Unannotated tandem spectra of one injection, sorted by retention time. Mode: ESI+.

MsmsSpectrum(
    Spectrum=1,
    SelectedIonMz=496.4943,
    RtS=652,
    peaks=[(120.080,0.01),(286.254,0.01),(310.313,0.01),(342.318,0.01),(424.394,0.06),(425.395,0.03),(426.411,0.23),(427.413,0.07),(494.472,0.17),(496.489,1.00)]
)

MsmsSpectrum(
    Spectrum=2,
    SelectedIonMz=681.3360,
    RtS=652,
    peaks=[(493.261,0.14),(503.236,0.08),(548.241,0.16),(565.277,0.14),(566.290,0.35),(567.293,0.33),(568.298,0.10),(679.279,0.10),(679.524,0.10),(681.328,1.00)]
)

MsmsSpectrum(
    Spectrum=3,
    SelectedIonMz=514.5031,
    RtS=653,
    peaks=[(105.068,0.20),(298.265,0.11),(301.218,0.19),(424.399,0.19),(426.406,0.30),(427.408,0.18),(511.485,0.11),(512.415,0.14),(512.485,0.63),(514.499,1.00)]
)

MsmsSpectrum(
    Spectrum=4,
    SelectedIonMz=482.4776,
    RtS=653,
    peaks=[(188.102,0.06),(410.371,0.08),(412.401,0.16),(413.401,0.09),(414.411,0.15),(425.397,0.07),(426.413,0.09),(429.422,0.06),(480.452,0.25),(482.474,1.00)]
)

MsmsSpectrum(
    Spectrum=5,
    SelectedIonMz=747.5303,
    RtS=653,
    peaks=[(149.023,0.08),(165.128,0.08),(195.128,0.11),(410.260,0.08),(662.434,0.07),(689.430,0.07),(744.479,0.17),(745.494,0.12),(745.562,0.08),(747.525,1.00)]
)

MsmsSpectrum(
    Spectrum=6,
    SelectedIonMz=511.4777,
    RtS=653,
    peaks=[(105.072,0.20),(298.258,0.19),(426.409,1.00),(427.422,0.34),(438.433,0.22),(442.398,0.20),(477.434,0.20),(508.482,0.47),(509.487,0.82),(511.472,0.21)]
)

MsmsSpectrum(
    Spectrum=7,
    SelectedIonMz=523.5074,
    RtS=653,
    peaks=[(133.067,0.16),(161.054,0.15),(450.412,0.21),(451.408,0.18),(452.426,0.40),(453.437,0.15),(520.485,0.51),(521.410,0.18),(521.487,1.00),(523.504,0.71)]
)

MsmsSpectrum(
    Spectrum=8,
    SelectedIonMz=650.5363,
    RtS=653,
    peaks=[(422.247,0.51),(465.230,0.34),(503.244,0.48),(504.246,0.32),(549.282,0.52),(566.283,0.42),(567.289,0.30),(647.558,0.29),(648.503,0.57),(650.527,1.00)]
)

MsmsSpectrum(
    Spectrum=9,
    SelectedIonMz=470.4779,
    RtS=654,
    peaks=[(216.193,0.09),(303.337,0.06),(400.393,0.31),(401.397,0.20),(402.404,0.07),(454.424,0.24),(455.428,0.11),(467.336,0.07),(468.454,0.41),(470.472,1.00)]
)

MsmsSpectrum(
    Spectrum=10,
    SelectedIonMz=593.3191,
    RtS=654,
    peaks=[(144.082,0.20),(193.162,0.11),(452.426,0.22),(533.260,0.13),(550.261,0.28),(551.266,0.14),(555.425,0.10),(591.392,0.14),(591.508,0.18),(593.315,1.00)]
)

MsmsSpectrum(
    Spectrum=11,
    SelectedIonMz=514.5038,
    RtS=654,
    peaks=[(105.071,0.35),(301.220,0.22),(329.222,0.09),(426.409,0.55),(427.415,0.16),(442.400,0.11),(448.396,0.10),(472.484,0.13),(512.481,0.45),(514.499,1.00)]
)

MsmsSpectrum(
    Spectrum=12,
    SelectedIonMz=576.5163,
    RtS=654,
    peaks=[(121.065,0.27),(429.427,0.14),(454.439,0.48),(455.443,0.39),(456.460,0.38),(457.463,0.25),(573.462,0.34),(573.496,0.29),(574.497,1.00),(576.510,0.91)]
)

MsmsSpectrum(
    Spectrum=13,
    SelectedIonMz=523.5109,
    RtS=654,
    peaks=[(225.077,0.20),(284.233,0.13),(298.259,0.10),(424.389,0.10),(452.424,0.29),(453.426,0.20),(454.428,0.12),(520.485,0.86),(521.487,0.84),(523.506,1.00)]
)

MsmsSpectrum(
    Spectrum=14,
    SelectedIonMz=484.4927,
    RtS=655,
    peaks=[(223.096,0.07),(412.392,0.24),(413.399,0.08),(414.406,0.20),(415.408,0.07),(426.410,0.12),(428.424,0.07),(481.462,0.08),(482.472,0.75),(484.488,1.00)]
)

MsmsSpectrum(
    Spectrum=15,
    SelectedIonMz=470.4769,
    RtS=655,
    peaks=[(224.235,0.08),(398.382,0.14),(400.390,0.15),(401.398,0.07),(402.410,0.08),(433.407,0.06),(454.431,0.12),(467.370,0.06),(468.454,0.32),(470.472,1.00)]
)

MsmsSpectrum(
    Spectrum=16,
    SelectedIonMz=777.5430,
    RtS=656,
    peaks=[(217.994,0.06),(525.127,0.07),(679.414,0.06),(774.554,0.08),(775.286,0.08),(775.406,0.07),(775.527,0.07),(775.581,0.06),(775.669,0.06),(777.534,1.00)]
)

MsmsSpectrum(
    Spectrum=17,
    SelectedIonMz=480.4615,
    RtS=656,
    peaks=[(105.069,0.19),(241.109,0.22),(356.298,1.00),(357.298,0.32),(414.405,0.31),(426.420,0.21),(463.409,0.25),(477.360,0.22),(478.445,0.35),(480.457,0.73)]
)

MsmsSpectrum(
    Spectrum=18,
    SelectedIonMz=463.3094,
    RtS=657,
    peaks=[(111.045,0.02),(262.116,0.04),(354.146,0.02),(398.161,0.03),(399.366,0.03),(400.370,0.03),(422.286,0.03),(448.439,0.03),(461.482,0.05),(463.304,1.00)]
)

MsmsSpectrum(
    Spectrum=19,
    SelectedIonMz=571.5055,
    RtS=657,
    peaks=[(144.081,0.94),(272.259,0.26),(426.409,0.45),(427.415,0.22),(428.424,0.92),(429.428,0.29),(454.440,0.14),(554.477,0.32),(569.484,0.43),(571.499,1.00)]
)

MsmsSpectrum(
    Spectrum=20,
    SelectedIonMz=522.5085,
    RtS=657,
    peaks=[(105.070,0.07),(450.410,0.11),(451.415,0.08),(452.427,0.25),(453.430,0.10),(454.425,0.05),(519.478,0.20),(520.421,0.05),(520.488,0.48),(522.504,1.00)]
)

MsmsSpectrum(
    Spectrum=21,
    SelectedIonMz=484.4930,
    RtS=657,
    peaks=[(223.099,0.07),(412.393,0.10),(414.410,0.22),(415.413,0.06),(426.408,0.12),(427.416,0.06),(428.428,0.05),(481.262,0.06),(482.473,0.83),(484.488,1.00)]
)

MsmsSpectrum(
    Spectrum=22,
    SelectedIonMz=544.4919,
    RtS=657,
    peaks=[(105.070,0.40),(121.063,0.13),(144.081,0.13),(424.389,0.15),(426.407,0.10),(428.429,0.37),(511.399,0.09),(541.525,0.09),(542.474,0.84),(544.485,1.00)]
)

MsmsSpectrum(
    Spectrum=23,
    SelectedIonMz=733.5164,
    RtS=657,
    peaks=[(272.163,0.09),(455.241,0.08),(649.494,0.09),(650.515,0.09),(651.525,0.10),(713.542,0.09),(729.549,0.10),(729.587,0.10),(731.479,0.18),(733.508,1.00)]
)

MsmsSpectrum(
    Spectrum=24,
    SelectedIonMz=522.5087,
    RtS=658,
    peaks=[(105.067,0.04),(264.121,0.08),(281.138,0.04),(450.409,0.07),(451.413,0.07),(452.423,0.13),(453.431,0.06),(519.472,0.13),(520.486,0.55),(522.502,1.00)]
)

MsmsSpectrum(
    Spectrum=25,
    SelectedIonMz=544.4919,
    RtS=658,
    peaks=[(105.070,0.25),(121.067,0.11),(144.081,0.17),(402.410,0.12),(424.391,0.10),(426.410,0.14),(428.426,0.40),(511.397,0.11),(542.475,0.70),(544.487,1.00)]
)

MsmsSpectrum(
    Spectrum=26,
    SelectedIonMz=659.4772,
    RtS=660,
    peaks=[(144.070,0.12),(453.243,0.13),(642.485,0.13),(656.411,0.14),(656.544,0.14),(657.438,0.16),(657.485,0.14),(657.562,0.12),(657.807,0.11),(659.470,1.00)]
)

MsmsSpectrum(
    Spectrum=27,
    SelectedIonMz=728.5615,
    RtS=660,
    peaks=[(395.763,0.46),(671.448,0.44),(707.566,0.38),(711.495,0.36),(724.634,0.41),(725.453,0.48),(725.581,0.61),(726.482,1.00),(726.574,0.63),(726.616,0.75)]
)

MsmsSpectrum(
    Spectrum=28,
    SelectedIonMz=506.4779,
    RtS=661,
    peaks=[(105.070,0.23),(407.352,0.06),(438.407,0.09),(440.432,0.08),(452.424,0.07),(490.503,0.07),(503.431,0.06),(504.348,0.06),(504.456,0.65),(506.471,1.00)]
)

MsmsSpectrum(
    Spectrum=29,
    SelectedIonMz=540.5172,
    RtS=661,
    peaks=[(105.070,0.32),(135.117,0.19),(415.419,0.21),(452.420,0.30),(453.425,0.28),(537.406,0.33),(537.531,0.26),(538.408,0.21),(538.494,0.63),(540.512,1.00)]
)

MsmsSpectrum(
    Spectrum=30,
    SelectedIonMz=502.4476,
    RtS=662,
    peaks=[(105.070,1.00),(223.094,0.19),(382.311,0.34),(429.427,0.58),(467.381,0.20),(499.392,0.24),(499.504,0.29),(500.425,0.27),(500.506,0.27),(502.443,0.81)]
)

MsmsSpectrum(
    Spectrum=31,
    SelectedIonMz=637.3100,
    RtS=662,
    peaks=[(473.234,0.15),(485.238,0.08),(503.246,0.10),(559.271,0.52),(560.277,0.34),(587.266,0.20),(588.267,0.07),(619.289,0.24),(620.296,0.11),(637.301,1.00)]
)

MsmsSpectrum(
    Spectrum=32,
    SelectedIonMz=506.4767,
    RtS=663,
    peaks=[(105.070,0.19),(311.293,0.07),(382.313,0.16),(383.316,0.08),(438.409,0.08),(440.429,0.05),(503.337,0.07),(503.440,0.05),(504.454,0.83),(506.473,1.00)]
)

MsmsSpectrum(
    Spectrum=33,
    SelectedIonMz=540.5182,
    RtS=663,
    peaks=[(105.070,0.49),(236.126,0.15),(400.386,0.16),(452.423,0.22),(537.396,0.20),(537.480,0.17),(538.393,0.22),(538.442,0.29),(538.494,0.28),(540.514,1.00)]
)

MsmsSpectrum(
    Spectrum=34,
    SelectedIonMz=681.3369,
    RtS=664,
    peaks=[(503.246,0.05),(521.254,0.05),(522.259,0.05),(549.249,0.07),(565.245,0.75),(566.247,0.29),(567.247,0.06),(595.301,0.05),(635.289,0.03),(681.329,1.00)]
)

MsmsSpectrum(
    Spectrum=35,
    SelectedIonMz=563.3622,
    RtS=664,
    peaks=[(121.066,0.11),(179.069,0.14),(197.079,0.12),(442.436,0.14),(504.335,0.10),(560.395,0.27),(560.486,0.16),(561.402,0.21),(561.482,0.27),(563.355,1.00)]
)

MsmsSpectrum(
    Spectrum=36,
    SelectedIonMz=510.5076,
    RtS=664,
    peaks=[(424.390,0.18),(426.407,0.12),(438.406,0.16),(439.414,0.11),(440.426,0.23),(441.422,0.15),(507.472,0.33),(508.409,0.09),(508.487,0.80),(510.503,1.00)]
)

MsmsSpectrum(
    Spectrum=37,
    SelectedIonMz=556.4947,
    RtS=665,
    peaks=[(105.069,0.13),(197.081,0.03),(369.222,0.03),(448.264,0.02),(453.435,0.03),(553.452,0.03),(554.366,0.08),(554.469,0.26),(554.870,0.05),(556.488,1.00)]
)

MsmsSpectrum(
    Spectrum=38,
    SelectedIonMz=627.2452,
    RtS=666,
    peaks=[(160.075,0.16),(426.402,0.07),(539.188,0.08),(567.213,0.39),(568.217,0.18),(569.215,0.15),(570.213,0.09),(624.516,0.08),(625.522,0.10),(627.236,1.00)]
)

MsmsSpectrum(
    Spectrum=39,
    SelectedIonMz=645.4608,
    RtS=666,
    peaks=[(234.151,0.13),(241.110,0.14),(262.144,0.09),(274.146,0.09),(320.150,0.12),(584.386,0.12),(642.548,0.11),(643.492,0.12),(643.548,0.13),(645.453,1.00)]
)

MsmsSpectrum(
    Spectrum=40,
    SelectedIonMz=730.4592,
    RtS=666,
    peaks=[(242.158,0.11),(254.152,0.13),(282.151,0.09),(300.162,0.25),(318.170,0.15),(347.174,0.09),(620.343,0.12),(670.434,0.14),(728.580,0.10),(730.448,1.00)]
)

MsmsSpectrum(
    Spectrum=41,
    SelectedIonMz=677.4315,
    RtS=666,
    peaks=[(505.276,0.18),(521.261,0.33),(549.254,0.17),(565.244,1.00),(566.251,0.20),(617.421,0.16),(674.532,0.24),(675.466,0.16),(675.577,0.16),(677.427,0.54)]
)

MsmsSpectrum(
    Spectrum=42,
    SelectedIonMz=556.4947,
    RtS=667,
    peaks=[(105.070,0.16),(106.072,0.02),(208.131,0.02),(257.101,0.02),(452.422,0.02),(454.439,0.02),(553.443,0.03),(554.368,0.03),(554.470,0.13),(556.488,1.00)]
)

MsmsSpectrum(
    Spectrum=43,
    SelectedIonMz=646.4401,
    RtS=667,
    peaks=[(144.082,0.10),(160.076,0.10),(234.150,0.13),(274.141,0.14),(362.158,0.11),(472.267,0.13),(584.390,0.13),(586.412,0.12),(644.409,0.48),(646.437,1.00)]
)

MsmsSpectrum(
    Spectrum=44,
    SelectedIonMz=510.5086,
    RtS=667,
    peaks=[(426.408,0.16),(438.409,0.10),(439.413,0.06),(440.422,0.22),(441.426,0.08),(452.424,0.09),(455.440,0.07),(507.475,0.20),(508.485,0.56),(510.503,1.00)]
)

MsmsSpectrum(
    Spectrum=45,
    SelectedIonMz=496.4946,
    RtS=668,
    peaks=[(146.095,0.01),(300.266,0.01),(424.392,0.04),(425.395,0.02),(426.410,0.29),(427.412,0.11),(428.424,0.16),(429.427,0.05),(494.473,0.12),(496.488,1.00)]
)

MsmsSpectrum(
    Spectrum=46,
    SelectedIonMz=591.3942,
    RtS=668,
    peaks=[(144.083,0.09),(367.308,0.10),(430.440,0.12),(433.259,0.09),(574.489,0.09),(576.497,0.10),(588.505,0.22),(589.401,0.11),(589.508,0.22),(591.386,1.00)]
)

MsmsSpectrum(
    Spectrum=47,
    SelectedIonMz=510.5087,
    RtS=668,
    peaks=[(188.102,0.05),(424.390,0.07),(426.403,0.11),(440.427,0.19),(441.424,0.10),(452.421,0.07),(454.431,0.09),(507.477,0.14),(508.484,0.37),(510.502,1.00)]
)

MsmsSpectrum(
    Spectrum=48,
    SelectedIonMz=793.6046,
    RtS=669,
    peaks=[(175.145,0.05),(280.180,0.06),(332.255,0.05),(775.526,0.06),(788.521,0.05),(790.463,0.05),(790.594,0.05),(791.531,0.11),(791.584,0.08),(793.593,1.00)]
)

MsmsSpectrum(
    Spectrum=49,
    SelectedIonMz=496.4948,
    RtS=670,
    peaks=[(344.331,0.01),(424.395,0.05),(425.395,0.02),(426.411,0.36),(427.412,0.11),(428.426,0.22),(429.429,0.06),(493.453,0.01),(494.472,0.14),(496.489,1.00)]
)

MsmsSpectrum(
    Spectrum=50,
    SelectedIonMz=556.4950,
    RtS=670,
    peaks=[(105.069,0.25),(181.124,0.02),(197.082,0.02),(236.130,0.04),(446.251,0.05),(452.426,0.03),(453.431,0.02),(553.450,0.03),(554.470,0.16),(556.489,1.00)]
)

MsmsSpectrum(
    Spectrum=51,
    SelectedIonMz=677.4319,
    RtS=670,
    peaks=[(393.155,0.12),(505.275,0.11),(617.405,0.33),(618.408,0.24),(675.380,0.14),(675.429,0.14),(675.444,0.12),(675.473,0.22),(675.531,0.15),(677.422,1.00)]
)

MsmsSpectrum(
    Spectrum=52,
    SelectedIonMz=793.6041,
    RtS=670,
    peaks=[(184.077,0.05),(227.177,0.04),(311.296,0.05),(711.606,0.03),(789.626,0.05),(790.519,0.06),(791.487,0.05),(791.571,0.07),(791.631,0.06),(793.595,1.00)]
)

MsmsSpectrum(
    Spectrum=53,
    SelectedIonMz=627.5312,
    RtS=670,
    peaks=[(118.064,0.24),(160.075,0.58),(200.970,0.16),(426.413,0.21),(427.414,0.19),(428.425,0.18),(430.443,0.21),(463.304,0.17),(624.517,0.27),(627.526,1.00)]
)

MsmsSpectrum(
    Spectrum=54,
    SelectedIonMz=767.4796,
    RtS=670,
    peaks=[(243.082,0.53),(489.248,0.87),(490.245,0.48),(519.292,0.91),(763.457,0.61),(763.509,0.45),(764.469,0.81),(764.609,0.57),(765.500,1.00),(765.600,0.81)]
)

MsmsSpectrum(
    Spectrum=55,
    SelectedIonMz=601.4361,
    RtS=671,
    peaks=[(123.115,0.26),(144.081,0.26),(160.074,0.25),(454.454,0.23),(455.446,0.47),(482.469,0.24),(597.508,0.20),(598.519,1.00),(599.515,0.73),(599.567,0.26)]
)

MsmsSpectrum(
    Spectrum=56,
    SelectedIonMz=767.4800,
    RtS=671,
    peaks=[(489.243,0.24),(490.243,0.08),(519.291,0.19),(763.467,0.10),(763.545,0.07),(764.474,0.09),(764.611,0.09),(765.503,0.07),(765.518,0.10),(767.472,1.00)]
)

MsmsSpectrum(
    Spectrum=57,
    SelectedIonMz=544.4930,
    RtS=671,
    peaks=[(105.069,0.31),(151.070,0.07),(402.407,0.07),(426.408,0.10),(428.427,0.10),(453.438,0.08),(498.511,0.07),(541.511,0.11),(542.478,0.54),(544.488,1.00)]
)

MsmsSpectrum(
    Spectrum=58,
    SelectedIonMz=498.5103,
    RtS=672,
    peaks=[(300.270,0.01),(425.398,0.01),(426.410,0.20),(427.413,0.06),(428.426,0.26),(429.430,0.06),(430.431,0.01),(495.474,0.02),(496.489,0.59),(498.505,1.00)]
)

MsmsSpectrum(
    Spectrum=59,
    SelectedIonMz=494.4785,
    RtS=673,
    peaks=[(300.271,0.03),(370.344,0.04),(424.393,0.25),(425.397,0.09),(426.410,1.00),(427.412,0.29),(428.426,0.60),(492.362,0.05),(492.457,0.09),(494.472,0.79)]
)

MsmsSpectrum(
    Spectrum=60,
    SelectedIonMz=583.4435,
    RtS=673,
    peaks=[(105.070,0.12),(144.079,0.22),(160.120,0.12),(231.174,0.13),(277.219,0.12),(327.146,0.16),(335.260,0.33),(580.501,0.22),(581.507,0.29),(583.438,1.00)]
)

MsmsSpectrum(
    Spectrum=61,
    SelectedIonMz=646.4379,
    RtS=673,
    peaks=[(205.086,0.14),(223.097,0.35),(262.144,0.12),(472.267,0.13),(586.405,0.23),(587.407,0.11),(643.561,0.14),(644.409,0.52),(644.533,0.19),(646.431,1.00)]
)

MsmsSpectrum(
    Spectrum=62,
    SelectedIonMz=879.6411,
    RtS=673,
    peaks=[(145.105,0.12),(279.223,0.07),(325.243,0.08),(425.209,0.08),(477.323,0.08),(577.382,0.08),(876.688,0.09),(877.554,0.12),(877.655,0.08),(879.635,1.00)]
)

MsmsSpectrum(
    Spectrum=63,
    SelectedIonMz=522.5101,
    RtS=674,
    peaks=[(105.070,0.04),(284.242,0.03),(450.408,0.03),(452.426,0.25),(453.433,0.07),(454.440,0.10),(455.439,0.04),(519.477,0.09),(520.489,0.36),(522.504,1.00)]
)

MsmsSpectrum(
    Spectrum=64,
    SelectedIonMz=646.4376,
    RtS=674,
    peaks=[(205.084,0.32),(216.135,0.31),(262.140,0.46),(362.159,0.29),(474.291,0.72),(586.411,0.56),(643.485,0.28),(644.411,1.00),(644.481,0.39),(644.549,0.42)]
)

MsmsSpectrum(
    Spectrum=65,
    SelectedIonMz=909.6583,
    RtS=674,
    peaks=[(153.054,0.06),(364.300,0.05),(455.345,0.06),(477.319,0.11),(590.845,0.05),(626.462,0.05),(906.702,0.06),(907.600,0.07),(907.736,0.12),(909.648,1.00)]
)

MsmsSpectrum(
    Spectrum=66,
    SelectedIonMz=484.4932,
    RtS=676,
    peaks=[(412.389,0.11),(414.408,0.16),(415.415,0.08),(416.415,0.11),(426.412,0.14),(428.424,0.14),(447.421,0.12),(468.448,0.08),(482.471,0.65),(484.487,1.00)]
)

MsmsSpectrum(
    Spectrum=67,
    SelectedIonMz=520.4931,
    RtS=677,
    peaks=[(105.070,0.13),(300.265,0.05),(450.402,0.07),(452.424,0.35),(453.430,0.15),(454.438,0.26),(517.512,0.08),(518.470,0.56),(518.528,0.08),(520.488,1.00)]
)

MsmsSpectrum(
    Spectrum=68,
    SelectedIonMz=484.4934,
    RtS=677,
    peaks=[(379.738,0.12),(412.393,0.13),(414.409,0.59),(416.430,0.29),(426.411,0.26),(428.427,0.20),(447.422,0.13),(448.415,0.13),(465.429,0.19),(482.471,1.00)]
)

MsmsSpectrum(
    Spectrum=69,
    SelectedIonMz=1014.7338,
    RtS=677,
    peaks=[(254.138,0.04),(477.318,0.11),(478.320,0.08),(500.369,0.06),(558.375,0.21),(559.369,0.06),(560.392,1.00),(561.394,0.32),(562.397,0.10),(563.349,0.10)]
)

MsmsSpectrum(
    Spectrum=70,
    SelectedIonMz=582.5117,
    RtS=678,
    peaks=[(105.070,0.30),(205.089,0.12),(238.109,0.12),(368.244,0.14),(579.500,0.13),(579.528,0.13),(580.429,0.12),(580.495,0.35),(580.549,0.45),(582.504,1.00)]
)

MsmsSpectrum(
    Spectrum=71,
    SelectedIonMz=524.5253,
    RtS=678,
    peaks=[(105.071,0.02),(382.348,0.01),(452.426,0.12),(453.429,0.04),(454.440,0.19),(455.443,0.09),(456.447,0.02),(521.489,0.02),(522.503,0.47),(524.519,1.00)]
)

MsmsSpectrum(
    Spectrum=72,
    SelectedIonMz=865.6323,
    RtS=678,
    peaks=[(317.134,0.02),(477.318,0.12),(478.320,0.04),(560.381,0.02),(813.495,0.02),(817.528,0.02),(862.653,0.02),(862.698,0.03),(863.562,0.07),(865.623,1.00)]
)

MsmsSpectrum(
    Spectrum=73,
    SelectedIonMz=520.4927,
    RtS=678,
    peaks=[(105.070,0.18),(300.272,0.07),(450.405,0.07),(452.425,0.71),(453.429,0.20),(454.438,0.48),(455.444,0.07),(517.507,0.12),(518.471,0.58),(520.486,1.00)]
)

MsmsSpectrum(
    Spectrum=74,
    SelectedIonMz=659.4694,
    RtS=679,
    peaks=[(105.069,0.13),(269.148,0.21),(381.269,0.15),(487.315,0.13),(656.363,0.15),(656.414,0.17),(656.534,0.25),(657.521,0.16),(657.559,0.24),(659.462,1.00)]
)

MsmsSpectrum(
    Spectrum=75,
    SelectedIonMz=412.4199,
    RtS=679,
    peaks=[(63.935,0.06),(100.079,0.09),(114.088,0.07),(187.154,0.06),(226.219,0.06),(377.379,0.12),(378.382,0.07),(394.404,1.00),(395.407,0.48),(409.846,0.07)]
)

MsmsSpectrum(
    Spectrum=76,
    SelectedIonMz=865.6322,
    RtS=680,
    peaks=[(329.163,0.03),(474.353,0.13),(476.365,0.03),(477.321,0.20),(478.318,0.03),(479.331,0.06),(563.346,0.03),(861.472,0.03),(863.571,0.05),(865.622,1.00)]
)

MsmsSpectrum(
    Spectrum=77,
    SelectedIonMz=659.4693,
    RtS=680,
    peaks=[(223.144,0.08),(269.148,0.08),(333.144,0.09),(353.204,0.08),(417.272,0.11),(547.334,0.07),(656.573,0.08),(657.371,0.11),(657.568,0.14),(659.461,1.00)]
)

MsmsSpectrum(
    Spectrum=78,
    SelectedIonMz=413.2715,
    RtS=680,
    peaks=[(109.100,0.04),(111.080,0.04),(359.372,0.06),(377.377,0.20),(378.380,0.05),(394.363,0.04),(394.405,0.87),(395.408,0.31),(396.407,0.05),(413.267,1.00)]
)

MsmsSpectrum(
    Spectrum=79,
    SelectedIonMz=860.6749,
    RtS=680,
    peaks=[(190.129,0.11),(235.135,0.11),(311.290,0.13),(413.265,0.13),(474.353,1.00),(475.357,0.24),(560.381,0.11),(857.656,0.14),(858.540,0.14),(860.669,0.31)]
)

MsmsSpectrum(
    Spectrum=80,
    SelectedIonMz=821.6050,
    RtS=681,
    peaks=[(184.076,0.02),(413.271,0.03),(429.235,0.02),(434.394,0.02),(817.480,0.02),(817.637,0.03),(818.493,0.04),(818.644,0.02),(819.530,0.03),(821.597,1.00)]
)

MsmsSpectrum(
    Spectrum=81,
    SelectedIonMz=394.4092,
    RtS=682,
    peaks=[(121.027,0.06),(135.117,0.02),(149.023,1.00),(150.027,0.42),(151.028,0.11),(167.034,0.16),(168.036,0.04),(191.178,0.03),(194.134,0.03),(392.288,0.08)]
)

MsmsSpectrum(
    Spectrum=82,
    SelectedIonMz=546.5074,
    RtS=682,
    peaks=[(105.069,0.38),(165.094,0.07),(424.397,0.04),(426.409,0.08),(428.423,0.07),(430.441,0.06),(543.475,0.11),(543.534,0.05),(544.489,0.79),(546.502,1.00)]
)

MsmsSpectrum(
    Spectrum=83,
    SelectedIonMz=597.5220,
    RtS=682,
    peaks=[(144.081,1.00),(145.082,0.29),(452.425,0.23),(454.439,0.97),(455.441,0.29),(456.453,0.39),(528.484,0.14),(594.501,0.27),(595.497,0.59),(595.545,0.44)]
)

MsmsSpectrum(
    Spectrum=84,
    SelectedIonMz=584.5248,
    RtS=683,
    peaks=[(105.069,0.25),(144.081,0.10),(238.118,0.08),(442.439,0.11),(566.512,0.09),(581.483,0.12),(581.579,0.09),(582.504,0.33),(582.593,0.08),(584.520,1.00)]
)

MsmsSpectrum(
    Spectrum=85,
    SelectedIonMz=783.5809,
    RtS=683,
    peaks=[(279.154,0.04),(301.141,0.13),(391.282,0.74),(392.284,0.22),(393.297,0.40),(394.302,0.08),(413.267,1.00),(414.269,0.31),(415.272,0.07),(779.573,0.05)]
)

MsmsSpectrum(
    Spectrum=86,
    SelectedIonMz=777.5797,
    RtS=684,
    peaks=[(279.159,0.03),(301.142,0.14),(391.282,0.58),(392.286,0.12),(393.293,0.03),(413.267,0.65),(414.269,0.14),(773.618,0.02),(775.512,0.04),(777.570,1.00)]
)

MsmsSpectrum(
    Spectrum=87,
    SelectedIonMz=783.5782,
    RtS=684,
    peaks=[(301.141,0.09),(302.143,0.03),(391.283,0.85),(392.287,0.25),(393.293,0.15),(394.295,0.04),(413.267,1.00),(414.270,0.36),(415.272,0.06),(779.568,0.03)]
)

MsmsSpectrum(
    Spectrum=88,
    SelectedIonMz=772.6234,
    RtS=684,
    peaks=[(149.023,0.91),(311.259,1.00),(391.283,0.70),(613.479,0.87),(716.415,0.62),(755.590,0.76),(756.585,0.81),(769.477,0.70),(770.569,0.79),(770.617,0.74)]
)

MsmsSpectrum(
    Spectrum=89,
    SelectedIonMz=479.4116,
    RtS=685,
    peaks=[(205.180,0.09),(365.190,0.08),(412.395,0.09),(413.263,0.12),(413.395,0.06),(427.420,0.06),(474.119,0.07),(476.357,0.08),(477.319,1.00),(479.412,0.31)]
)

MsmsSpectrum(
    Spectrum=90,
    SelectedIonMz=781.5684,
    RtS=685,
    peaks=[(301.142,0.09),(391.283,0.71),(392.285,0.17),(393.290,0.05),(413.266,1.00),(414.269,0.22),(415.272,0.05),(777.570,0.11),(778.573,0.09),(779.574,0.04)]
)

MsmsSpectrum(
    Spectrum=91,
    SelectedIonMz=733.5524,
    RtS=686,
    peaks=[(260.165,0.03),(346.207,0.02),(362.291,0.01),(616.472,0.01),(686.500,0.02),(729.591,0.02),(730.488,0.01),(730.590,0.02),(731.492,0.06),(733.543,1.00)]
)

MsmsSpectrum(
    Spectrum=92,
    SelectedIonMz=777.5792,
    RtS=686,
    peaks=[(279.156,0.03),(301.142,0.14),(391.282,0.73),(392.282,0.14),(393.292,0.04),(413.266,1.00),(414.271,0.16),(774.610,0.03),(775.554,0.03),(777.570,0.78)]
)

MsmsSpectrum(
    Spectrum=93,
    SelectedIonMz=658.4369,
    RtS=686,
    peaks=[(246.149,0.08),(274.143,0.09),(292.156,0.13),(426.258,0.07),(486.283,0.08),(538.388,0.08),(598.406,0.11),(656.522,0.10),(656.569,0.11),(658.430,1.00)]
)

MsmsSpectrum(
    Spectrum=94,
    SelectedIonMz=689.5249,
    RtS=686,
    peaks=[(224.237,0.01),(547.512,0.01),(554.478,0.01),(686.440,0.02),(686.567,0.04),(687.339,0.01),(687.466,0.06),(687.575,0.02),(687.627,0.03),(689.518,1.00)]
)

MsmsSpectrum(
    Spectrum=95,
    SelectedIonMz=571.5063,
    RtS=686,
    peaks=[(144.082,0.66),(202.123,0.46),(220.132,0.26),(248.130,0.38),(400.245,0.25),(428.426,0.40),(429.427,0.24),(430.440,0.43),(569.494,0.26),(571.498,1.00)]
)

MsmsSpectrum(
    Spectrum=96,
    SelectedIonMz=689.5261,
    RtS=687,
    peaks=[(97.103,0.01),(105.070,0.01),(240.232,0.01),(594.563,0.01),(685.560,0.01),(686.538,0.01),(686.573,0.01),(687.464,0.07),(687.544,0.02),(689.518,1.00)]
)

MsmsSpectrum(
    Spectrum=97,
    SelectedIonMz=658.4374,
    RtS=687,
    peaks=[(228.140,0.07),(246.150,0.10),(274.144,0.12),(292.153,0.14),(486.281,0.16),(546.307,0.07),(598.409,0.11),(599.406,0.08),(656.566,0.08),(658.429,1.00)]
)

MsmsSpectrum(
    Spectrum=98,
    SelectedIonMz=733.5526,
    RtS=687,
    peaks=[(250.227,0.01),(391.281,0.02),(413.268,0.01),(572.529,0.01),(729.590,0.02),(730.581,0.02),(731.490,0.03),(731.570,0.02),(731.642,0.01),(733.544,1.00)]
)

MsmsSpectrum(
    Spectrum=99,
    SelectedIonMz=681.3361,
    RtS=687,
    peaks=[(503.243,0.11),(549.285,0.30),(551.300,0.12),(566.291,0.15),(567.293,0.19),(577.275,0.11),(593.278,0.16),(678.556,0.20),(679.562,0.13),(681.328,1.00)]
)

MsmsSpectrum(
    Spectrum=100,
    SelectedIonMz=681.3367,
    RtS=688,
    peaks=[(503.243,0.10),(549.287,0.12),(550.286,0.11),(566.289,0.11),(567.291,0.14),(621.270,0.10),(667.538,0.12),(678.556,0.22),(679.563,0.12),(681.331,1.00)]
)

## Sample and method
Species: Cyanobacteria
Instrument: maXis
Preparation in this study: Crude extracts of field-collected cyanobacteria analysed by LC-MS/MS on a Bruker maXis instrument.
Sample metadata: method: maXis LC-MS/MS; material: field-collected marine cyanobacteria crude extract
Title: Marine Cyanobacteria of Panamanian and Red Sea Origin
